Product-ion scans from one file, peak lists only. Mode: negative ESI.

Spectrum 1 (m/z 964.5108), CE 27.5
'71.0126': 34,
'78.9578': 8,
'85.0281': 7,
'89.0232': 19,
'99.1195': 6,
'101.0232': 21,
'103.9643': 6,
'113.0232': 12,
'125.0233': 14,
'152.9949': 9,
'161.0447': 7,
'179.0554': 10,
'202.1319': 6,
'211.1332': 100,
'212.1369': 55,
'213.1386': 19,
'229.8610': 8,
'277.2179': 56,
'278.2204': 27,
'279.2237': 19,
'289.1821': 11,
'307.1908': 12,
'327.2177': 13,
'370.7024': 7,
'397.1342': 27,
'398.1369': 20,
'399.1387': 24,
'406.8716': 7,
'415.1444': 7,
'611.2673': 9,
'656.3179': 7

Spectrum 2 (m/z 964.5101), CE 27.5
'71.0126': 35,
'72.9922': 13,
'73.0283': 20,
'78.9576': 16,
'81.0334': 15,
'89.0232': 31,
'101.0235': 23,
'102.9090': 10,
'113.0231': 18,
'125.0234': 20,
'141.0163': 15,
'152.9953': 12,
'161.9891': 12,
'163.1614': 12,
'171.1018': 27,
'211.1337': 100,
'212.1369': 58,
'213.1384': 11,
'264.7163': 13,
'277.2174': 77,
'278.2206': 42,
'289.1811': 20,
'389.7727': 12,
'397.1332': 67,
'398.1360': 29,
'399.1366': 22,
'415.1437': 16,
'418.4229': 14,
'583.6553': 14,
'691.1630': 14,
'947.5128': 17

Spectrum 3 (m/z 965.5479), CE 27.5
'71.0125': 16,
'85.0283': 4,
'89.0232': 16,
'101.0233': 12,
'109.0648': 8,
'113.0233': 7,
'119.0340': 5,
'125.0235': 5,
'161.0448': 4,
'179.0553': 5,
'235.0818': 4,
'245.1906': 5,
'277.2172': 46,
'278.2205': 4,
'289.1809': 100,
'290.1843': 9,
'307.1915': 6,
'379.1245': 5,
'397.1349': 37,
'415.1451': 10

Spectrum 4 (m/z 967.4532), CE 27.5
'69.0332': 9,
'71.0126': 78,
'72.9917': 13,
'73.0282': 21,
'83.0127': 13,
'85.0283': 52,
'87.0075': 33,
'89.0232': 50,
'97.0282': 11,
'101.0233': 58,
'103.0391': 14,
'109.0286': 7,
'113.0234': 34,
'119.0339': 21,
'125.0234': 27,
'127.0391': 16,
'131.0340': 8,
'143.0339': 19,
'145.0499': 8,
'163.0604': 25,
'205.0714': 9,
'221.1543': 13,
'236.1054': 8,
'735.3972': 56,
'736.4015': 13,
'737.4152': 14,
'779.4214': 23,
'863.4431': 19,
'865.4595': 22,
'881.4542': 100,
'882.4556': 28,
'883.4677': 15,
'907.4725': 8,
'923.4608': 19,
'925.4786': 44,
'926.4836': 11

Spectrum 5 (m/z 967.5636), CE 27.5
'71.0125': 8,
'89.0232': 6,
'101.0232': 5,
'195.1384': 8,
'223.1335': 5,
'275.2013': 5,
'293.2122': 100,
'294.2156': 8,
'397.1349': 15,
'415.1456': 10

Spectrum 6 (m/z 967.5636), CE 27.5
'71.0126': 21,
'85.0283': 5,
'87.0075': 6,
'89.0232': 19,
'97.0282': 5,
'101.0232': 15,
'111.0803': 8,
'113.0234': 9,
'119.0339': 5,
'125.0233': 7,
'161.0447': 5,
'169.1226': 4,
'179.0554': 5,
'197.1176': 40,
'211.1333': 6,
'235.0819': 6,
'277.2172': 50,
'291.1968': 23,
'309.2071': 100,
'310.2112': 7,
'397.1349': 46,
'415.1458': 17

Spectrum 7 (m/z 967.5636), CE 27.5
'71.0126': 17,
'87.0075': 4,
'89.0232': 14,
'97.0283': 5,
'101.0232': 12,
'111.0803': 5,
'113.0233': 6,
'125.0234': 5,
'179.0552': 5,
'197.1177': 22,
'211.1335': 5,
'235.0818': 5,
'277.2172': 42,
'291.1967': 24,
'309.2070': 100,
'310.2106': 7,
'397.1349': 33,
'415.1458': 15

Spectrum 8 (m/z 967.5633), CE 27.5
'71.0125': 16,
'85.0284': 4,
'89.0232': 13,
'97.0282': 6,
'101.0233': 13,
'113.0233': 7,
'125.0234': 6,
'195.1384': 5,
'197.1176': 8,
'235.0822': 5,
'277.2173': 44,
'291.1967': 21,
'309.2070': 100,
'310.2105': 7,
'397.1349': 50,
'415.1454': 16

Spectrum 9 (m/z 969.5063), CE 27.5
'71.0125': 40,
'72.9918': 5,
'73.0282': 9,
'83.0125': 5,
'85.0283': 25,
'87.0075': 14,
'89.0231': 29,
'97.0284': 5,
'101.0232': 25,
'103.0389': 7,
'113.0233': 20,
'116.9275': 5,
'119.0339': 11,
'125.0232': 7,
'127.0389': 7,
'131.0337': 5,
'143.0340': 10,
'163.0605': 8,
'721.4168': 51,
'722.4213': 10,
'849.4642': 22,
'850.4662': 6,
'867.4747': 100,
'868.4775': 27,
'909.4854': 27,
'910.4828': 8

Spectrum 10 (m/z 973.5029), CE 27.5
'71.0125': 27,
'72.9918': 4,
'73.0282': 7,
'85.0282': 13,
'87.0075': 5,
'89.0232': 20,
'101.0232': 22,
'113.0233': 11,
'119.0339': 8,
'131.0340': 4,
'143.0340': 6,
'163.0604': 5,
'767.4221': 24,
'768.4260': 4,
'913.4798': 100,
'914.4831': 22

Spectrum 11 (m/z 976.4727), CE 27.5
'71.0126': 34,
'73.0281': 13,
'83.0125': 12,
'85.0282': 24,
'87.0077': 9,
'89.0232': 28,
'93.0335': 9,
'97.0284': 11,
'101.0232': 33,
'109.0283': 19,
'113.0232': 14,
'119.0338': 7,
'123.0439': 17,
'125.0234': 53,
'135.0438': 8,
'137.0234': 36,
'151.0389': 10,
'161.0236': 9,
'164.0101': 8,
'165.0182': 16,
'167.0331': 11,
'177.0186': 8,
'179.0340': 10,
'209.1172': 9,
'211.1330': 12,
'245.0813': 15,
'283.1332': 10,
'289.0716': 34,
'769.4285': 13,
'770.4289': 16,
'802.3843': 7,
'915.4797': 40,
'916.4888': 100,
'917.4981': 8,
'944.4004': 12,
'945.4100': 25

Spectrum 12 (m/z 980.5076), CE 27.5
'71.0125': 22,
'76.9275': 8,
'89.0231': 12,
'96.8604': 6,
'96.9589': 13,
'101.0235': 9,
'111.0801': 9,
'125.0235': 7,
'129.0190': 9,
'130.1439': 7,
'137.0229': 7,
'164.9147': 7,
'177.0338': 10,
'197.1177': 22,
'242.8178': 7,
'291.1968': 100,
'300.7828': 6,
'309.2069': 62,
'312.0261': 8,
'331.2423': 8,
'397.1337': 44,
'415.1444': 14,
'671.3234': 9,
'689.3376': 20

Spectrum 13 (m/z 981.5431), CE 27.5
'71.0126': 13,
'89.0232': 13,
'101.0232': 10,
'109.0649': 8,
'113.0234': 6,
'179.0552': 5,
'195.1385': 8,
'223.1333': 5,
'235.0821': 4,
'245.1908': 4,
'275.2017': 5,
'289.1810': 81,
'290.1845': 7,
'293.2122': 100,
'294.2157': 9,
'307.1913': 6,
'397.1349': 35,
'415.1457': 15

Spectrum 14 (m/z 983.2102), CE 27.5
'151.0028': 7,
'243.0295': 10,
'255.0296': 19,
'271.0247': 44,
'300.0273': 75,
'301.0346': 29,
'477.1045': 6,
'505.0988': 100,
'506.1021': 12

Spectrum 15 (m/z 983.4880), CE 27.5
'71.0125': 74,
'72.9917': 12,
'73.0282': 23,
'83.0126': 10,
'85.0282': 46,
'87.0076': 29,
'89.0232': 50,
'95.0125': 7,
'97.0284': 17,
'99.0077': 5,
'101.0232': 57,
'103.0390': 18,
'113.0232': 27,
'119.0339': 21,
'125.0234': 46,
'127.0389': 8,
'131.0337': 7,
'143.0340': 15,
'145.0493': 6,
'163.0603': 26,
'205.0711': 8,
'733.4077': 9,
'735.3956': 5,
'751.4272': 35,
'793.4373': 23,
'794.4445': 5,
'863.4451': 7,
'879.4728': 52,
'880.4775': 6,
'881.4478': 8,
'897.4825': 74,
'898.4868': 19,
'923.4662': 14,
'924.4689': 5,
'939.4943': 100,
'940.4961': 23

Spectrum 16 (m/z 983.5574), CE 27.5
'71.0126': 17,
'85.0283': 5,
'89.0231': 12,
'101.0232': 13,
'111.0805': 9,
'113.0233': 7,
'125.0234': 10,
'137.0233': 5,
'195.1385': 8,
'197.1177': 41,
'211.1334': 8,
'223.1337': 7,
'275.2011': 5,
'277.2168': 6,
'291.1966': 15,
'293.2123': 100,
'294.2159': 7,
'309.2071': 88,
'310.2107': 7,
'397.1350': 32,
'415.1458': 22,
'937.5002': 5

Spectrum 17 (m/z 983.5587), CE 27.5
'71.0125': 16,
'89.0232': 13,
'96.9589': 5,
'101.0232': 10,
'111.0804': 6,
'113.0233': 6,
'125.0234': 5,
'179.0553': 4,
'195.1384': 8,
'197.1177': 29,
'211.1334': 5,
'223.1333': 6,
'275.2016': 5,
'291.1967': 18,
'293.2122': 100,
'294.2157': 7,
'309.2070': 74,
'310.2103': 5,
'397.1349': 32,
'415.1458': 20

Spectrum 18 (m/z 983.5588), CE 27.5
'71.0125': 13,
'89.0231': 12,
'97.0285': 4,
'101.0232': 11,
'111.0804': 5,
'113.0233': 6,
'125.0234': 5,
'179.0554': 4,
'195.1383': 11,
'197.1176': 17,
'211.1332': 5,
'223.1340': 7,
'275.2019': 5,
'291.1967': 21,
'293.2123': 98,
'294.2153': 9,
'309.2072': 100,
'310.2103': 7,
'397.1351': 32,
'415.1458': 22,
'707.3480': 4

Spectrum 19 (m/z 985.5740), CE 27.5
'71.0126': 12,
'85.0283': 10,
'89.0231': 11,
'101.0232': 9,
'113.0234': 5,
'125.0234': 5,
'171.1018': 28,
'179.0554': 4,
'211.1335': 14,
'229.1441': 11,
'277.2172': 23,
'291.1967': 5,
'309.2073': 12,
'327.2177': 100,
'328.2211': 9,
'397.1350': 23,
'415.1458': 15,
'707.3486': 6,
'725.3598': 5

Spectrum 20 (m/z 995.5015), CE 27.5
'83.0126': 18,
'97.0283': 7,
'109.0284': 13,
'121.0285': 10,
'125.0234': 84,
'137.0235': 79,
'146.0363': 25,
'151.0389': 7,
'159.0444': 10,
'164.0108': 19,
'165.0185': 51,
'167.0342': 23,
'174.0315': 12,
'179.0343': 17,
'187.0397': 8,
'188.0477': 8,
'271.1339': 34,
'277.2176': 11,
'289.1446': 12,
'299.1291': 10,
'313.1445': 18,
'325.1451': 14,
'337.1448': 9,
'419.1854': 17,
'437.1966': 9,
'567.2465': 7,
'673.2867': 11,
'717.2750': 7,
'827.4583': 19,
'839.4603': 16,
'851.4610': 9,
'857.4697': 11,
'933.5020': 20,
'977.4902': 100,
'978.4948': 30,
'995.5020': 77

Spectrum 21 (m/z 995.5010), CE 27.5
'81.0334': 6,
'83.0126': 15,
'109.0284': 9,
'121.0284': 8,
'125.0234': 79,
'137.0235': 69,
'146.0364': 24,
'159.0444': 9,
'164.0106': 17,
'165.0185': 43,
'167.0342': 17,
'174.0312': 11,
'177.0184': 7,
'179.0343': 14,
'188.0471': 6,
'200.0480': 6,
'271.1340': 31,
'277.2172': 15,
'289.1440': 10,
'299.1299': 8,
'313.1448': 17,
'325.1445': 11,
'337.1445': 7,
'343.1560': 7,
'419.1866': 14,
'437.1981': 8,
'673.2845': 7,
'827.4595': 14,
'839.4603': 13,
'851.4597': 8,
'857.4669': 8,
'933.5017': 17,
'959.4857': 7,
'977.4907': 100,
'978.4948': 24,
'995.5011': 65

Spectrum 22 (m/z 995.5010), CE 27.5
'81.0334': 7,
'83.0126': 18,
'109.0283': 11,
'121.0287': 7,
'125.0234': 87,
'137.0235': 81,
'146.0364': 28,
'159.0442': 13,
'164.0107': 20,
'165.0185': 47,
'167.0342': 26,
'172.0522': 9,
'174.0314': 15,
'177.0186': 7,
'179.0343': 17,
'188.0474': 10,
'269.1183': 7,
'271.1339': 32,
'277.2174': 20,
'289.1441': 8,
'299.1292': 11,
'313.1443': 21,
'325.1442': 14,
'337.1436': 9,
'343.1550': 7,
'419.1867': 16,
'437.1978': 9,
'463.1771': 7,
'827.4589': 22,
'839.4573': 14,
'851.4554': 11,
'857.4697': 14,
'933.5005': 18,
'977.4902': 100,
'978.4933': 28,
'995.5015': 73

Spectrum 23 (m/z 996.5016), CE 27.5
'71.0125': 26,
'71.9499': 10,
'81.1097': 11,
'96.9588': 29,
'101.0231': 21,
'109.0651': 15,
'113.0234': 24,
'121.0285': 22,
'125.0233': 41,
'137.0234': 29,
'165.0179': 16,
'211.1324': 14,
'289.0725': 20,
'289.1805': 100,
'290.1847': 50,
'307.1907': 12,
'309.2070': 14,
'397.1364': 35,
'415.1433': 21,
'578.8730': 14,
'578.9606': 15,
'942.7657': 12

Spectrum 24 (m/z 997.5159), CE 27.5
'83.0125': 6,
'97.0283': 8,
'109.0284': 23,
'121.0284': 5,
'123.0441': 16,
'125.0234': 20,
'137.0234': 20,
'139.0391': 5,
'149.0235': 7,
'151.0391': 8,
'159.0442': 5,
'161.0598': 9,
'164.0105': 6,
'165.0185': 7,
'179.0341': 7,
'187.0394': 8,
'188.0470': 6,
'203.0707': 20,
'205.0500': 12,
'245.0815': 23,
'289.0717': 100,
'290.0750': 7,
'845.4688': 5,
'953.4929': 6,
'979.4995': 5,
'997.5159': 51

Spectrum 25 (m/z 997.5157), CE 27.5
'83.0126': 7,
'97.0283': 7,
'109.0284': 23,
'121.0285': 5,
'123.0442': 17,
'125.0234': 22,
'137.0235': 20,
'139.0389': 5,
'149.0237': 6,
'151.0392': 9,
'159.0444': 5,
'161.0600': 9,
'164.0106': 6,
'165.0184': 8,
'179.0343': 8,
'187.0392': 7,
'188.0472': 5,
'203.0708': 21,
'205.0502': 13,
'245.0816': 23,
'289.0718': 100,
'290.0753': 5,
'845.4720': 4,
'953.4958': 5,
'979.4993': 6,
'997.5160': 54

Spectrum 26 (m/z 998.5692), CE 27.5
'71.0597': 84,
'236.0260': 80,
'512.7101': 84,
'673.4844': 88,
'867.5210': 81,
'867.6851': 100,
'869.9112': 90

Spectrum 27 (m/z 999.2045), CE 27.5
'151.0027': 6,
'243.0296': 7,
'255.0297': 18,
'271.0247': 39,
'300.0274': 70,
'301.0346': 24,
'505.0989': 100,
'506.1016': 8

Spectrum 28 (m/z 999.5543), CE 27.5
'71.0125': 10,
'89.0232': 9,
'101.0232': 8,
'111.0805': 8,
'113.0234': 4,
'125.0234': 4,
'143.0453': 4,
'169.1225': 4,
'197.1176': 42,
'211.1333': 8,
'291.1965': 20,
'306.0765': 10,
'309.2071': 100,
'310.2104': 8,
'397.1350': 22,
'415.1454': 14,
'707.3484': 5

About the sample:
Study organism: Dioscorea bulbifera
Mass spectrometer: Q Exactive
Title: Reference metabolome of Dioscorea bulbifera, several tissues, redundant spectra removed
